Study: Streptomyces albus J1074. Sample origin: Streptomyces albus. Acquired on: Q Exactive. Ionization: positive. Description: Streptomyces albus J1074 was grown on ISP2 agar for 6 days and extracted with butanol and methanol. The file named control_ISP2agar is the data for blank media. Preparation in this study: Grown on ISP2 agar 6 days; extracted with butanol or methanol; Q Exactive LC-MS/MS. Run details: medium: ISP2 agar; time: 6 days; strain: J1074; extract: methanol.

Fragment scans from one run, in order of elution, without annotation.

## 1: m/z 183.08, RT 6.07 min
88.9325 4
90.9481 7
97.9693 5
105.0338 100
113.9640 97
130.9664 5
131.9743 16
141.9586 35
155.9751 8
159.9691 17
177.9564 6
183.0804 29

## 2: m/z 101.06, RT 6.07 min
83.0497 100
84.0893 5
89.0025 34
98.0074 5
101.0603 49

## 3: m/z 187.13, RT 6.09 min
83.0860 15
84.9603 7
88.0221 100
116.9524 9
117.9597 5
118.9676 5
119.9755 4
142.0687 5
159.0077 5
163.9407 11
187.1264 73

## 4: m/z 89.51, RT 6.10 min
87.0045 100

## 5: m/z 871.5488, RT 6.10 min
184.0736 4
489.3414 16
517.3349 10
535.3456 19
618.3834 12
646.3795 9
663.4042 100
871.5505 67

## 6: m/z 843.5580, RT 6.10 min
184.0735 5
489.3407 14
517.3368 4
535.3449 22
618.3828 12
663.4049 100
826.5267 9
843.5552 83

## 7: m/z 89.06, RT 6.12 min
87.0045 100

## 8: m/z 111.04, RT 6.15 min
87.0047 10
88.0048 100
97.0099 35

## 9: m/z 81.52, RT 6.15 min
81.0176 100
81.0704 84

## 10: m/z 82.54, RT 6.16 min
80.0350 100
82.5374 28

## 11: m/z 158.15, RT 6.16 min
102.0917 25
106.9923 1
125.0026 2
158.1539 100

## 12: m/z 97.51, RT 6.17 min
81.9806 4
86.0070 100
88.9529 8
90.9480 8

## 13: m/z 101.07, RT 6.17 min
83.0497 100
84.0895 5
89.0026 30
90.0014 7
101.0715 43

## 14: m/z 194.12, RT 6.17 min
107.0493 2
135.0440 39
141.9702 9
170.9729 10
194.1174 100

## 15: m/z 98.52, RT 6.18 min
81.0704 9
87.0046 100
90.9482 9
96.0097 7

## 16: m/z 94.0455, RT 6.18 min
80.0350 38
82.0143 100

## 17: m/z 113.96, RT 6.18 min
90.9481 100
91.0012 15
96.0814 11
97.0653 4
108.9585 6
113.9639 63

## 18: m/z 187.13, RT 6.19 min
83.0860 14
84.9602 15
88.0220 100
116.9518 13
117.9596 12
118.9672 6
119.9760 5
163.9400 6
187.1263 63

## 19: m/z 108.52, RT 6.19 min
81.0706 10
85.0073 8
86.0070 100

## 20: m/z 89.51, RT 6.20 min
87.0045 100

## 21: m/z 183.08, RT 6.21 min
90.9482 6
97.9691 5
105.0338 97
113.9638 100
131.9743 17
141.9585 39
155.9744 7
159.9691 18
177.9570 4
183.0804 29

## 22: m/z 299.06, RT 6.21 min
85.1017 8
258.2791 100
281.0509 4
299.0615 50

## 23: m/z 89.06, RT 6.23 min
87.0046 100

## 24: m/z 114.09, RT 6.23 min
90.9482 57
91.0013 5
96.0810 5
108.9586 4
114.0916 100

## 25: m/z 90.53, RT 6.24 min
84.9463 9
88.0047 100

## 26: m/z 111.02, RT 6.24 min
87.0047 12
88.0047 100
97.0099 30

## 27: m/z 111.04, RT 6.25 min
87.0045 9
88.0047 100
97.0099 29

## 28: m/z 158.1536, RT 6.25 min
88.1126 1
102.0917 28
106.9922 2
125.0026 1
158.1539 100

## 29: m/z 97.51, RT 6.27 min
86.0069 100
88.9528 9
90.9483 4

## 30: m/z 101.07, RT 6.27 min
83.0496 100
84.0894 5
89.0024 30
90.0014 6
98.0075 16
101.0714 46

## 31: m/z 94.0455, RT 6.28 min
80.0349 32
82.0143 100

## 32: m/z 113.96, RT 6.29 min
90.9482 100
91.0013 11
96.0812 12
108.9586 6
113.9639 68

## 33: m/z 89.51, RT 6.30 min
87.0045 100

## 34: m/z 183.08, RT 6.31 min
90.9482 7
97.9694 5
105.0338 100
113.9639 92
130.9661 5
131.9744 19
141.9586 33
155.9747 11
159.9690 16
177.9560 6
183.0805 27

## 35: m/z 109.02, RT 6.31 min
81.0704 29
86.0069 100

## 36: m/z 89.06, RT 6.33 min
87.0046 100

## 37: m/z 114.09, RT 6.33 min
90.9481 48
91.0016 4
91.0578 2
96.0813 4
108.9585 3
114.0915 100

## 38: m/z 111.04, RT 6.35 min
87.0045 8
88.0047 100
97.0099 29

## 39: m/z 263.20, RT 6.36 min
81.0704 48
85.0653 18
93.0704 28
95.0859 33
101.0600 13
107.0858 39
109.0652 12
109.1015 25
119.0859 13
121.1013 53
123.1170 16
127.0755 16
133.1011 16
135.1169 30
147.1168 18
149.1324 100
163.1480 18
167.1066 14
175.1119 11
203.1796 20
245.1897 14
263.2017 38

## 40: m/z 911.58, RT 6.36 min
475.3239 11
503.3205 10
521.3304 23
604.3660 13
632.3630 9
649.3886 100

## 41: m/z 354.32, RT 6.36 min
84.9543 6
93.0372 42
95.0164 60
99.0630 7
107.0523 8
117.0732 91
121.0685 8
126.0670 6
131.0887 100
133.9175 7
135.0836 11
145.1038 10
147.0838 28
158.2055 6
313.2911 10

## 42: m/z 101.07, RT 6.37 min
83.0497 100
84.0893 12
89.0025 41
90.0012 14
98.0076 12
101.0714 44

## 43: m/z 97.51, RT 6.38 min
86.0069 100
88.9528 8
90.9481 6

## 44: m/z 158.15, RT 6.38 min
84.9604 2
102.0916 23
106.9924 3
125.0027 2
158.1539 100

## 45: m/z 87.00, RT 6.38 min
85.0075 100

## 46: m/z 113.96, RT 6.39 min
90.9482 100
91.0016 11
96.0813 12
108.9585 10
113.9639 66

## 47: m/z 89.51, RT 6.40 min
87.0045 100

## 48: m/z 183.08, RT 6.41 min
90.9482 5
105.0338 100
113.9639 87
131.9742 14
141.9586 34
155.9746 13
159.9690 16
177.9558 7
183.0804 26

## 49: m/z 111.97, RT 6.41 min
88.0048 7
88.9531 12
89.0025 100
98.0076 33
111.9685 7

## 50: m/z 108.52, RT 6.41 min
80.0580 5
81.0340 4
81.0705 25
85.0075 15
86.0069 100
93.0578 5

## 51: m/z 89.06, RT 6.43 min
87.0045 100

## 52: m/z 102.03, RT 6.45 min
88.0236 100

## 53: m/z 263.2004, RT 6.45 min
81.0705 47
85.0653 19
93.0703 33
95.0860 50
97.1016 8
101.0600 17
105.0705 13
107.0857 47
109.0650 9
109.1013 33
121.1014 47
123.1169 22
127.0755 24
133.1013 20
135.1170 32
147.1167 22
149.1323 100
163.1477 15
181.1224 9
203.1797 28
207.1377 9
263.2023 44

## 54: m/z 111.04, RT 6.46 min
87.0046 8
88.0047 100
97.0099 28

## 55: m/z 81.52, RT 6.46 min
81.0175 100
81.0453 9
81.0704 83

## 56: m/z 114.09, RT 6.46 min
90.9482 42
91.0017 4
96.0811 4
97.0652 2
108.9586 3
114.0916 100

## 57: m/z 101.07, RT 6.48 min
83.0497 100
84.0893 13
89.0023 43
90.0013 6
98.0075 6
101.0714 56

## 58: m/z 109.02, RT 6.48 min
81.0705 30
86.0069 100
95.0123 6

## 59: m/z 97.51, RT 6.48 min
86.0069 100

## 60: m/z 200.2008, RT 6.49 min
81.0703 3
83.0860 18
84.0813 25
97.1018 9
101.0797 3
101.9654 2
111.1169 5
112.1210 2
128.9507 5
182.1908 3
186.9265 2
200.2009 100

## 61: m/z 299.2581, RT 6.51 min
81.0704 58
83.0861 40
85.1017 37
95.0859 74
97.1016 38
99.0808 8
107.0860 10
109.1015 46
111.1171 21
121.1012 8
123.1170 34
125.1324 6
127.1117 6
133.1013 7
135.1167 7
137.1323 14
141.1271 16
151.1480 7
243.2314 15
245.2259 7
258.2787 25
299.2577 100

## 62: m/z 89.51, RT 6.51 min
87.0045 100

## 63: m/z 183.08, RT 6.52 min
90.9482 8
105.0338 80
113.9639 100
131.9743 15
141.9586 35
155.9746 9
159.9691 21
177.9559 6
183.0804 24
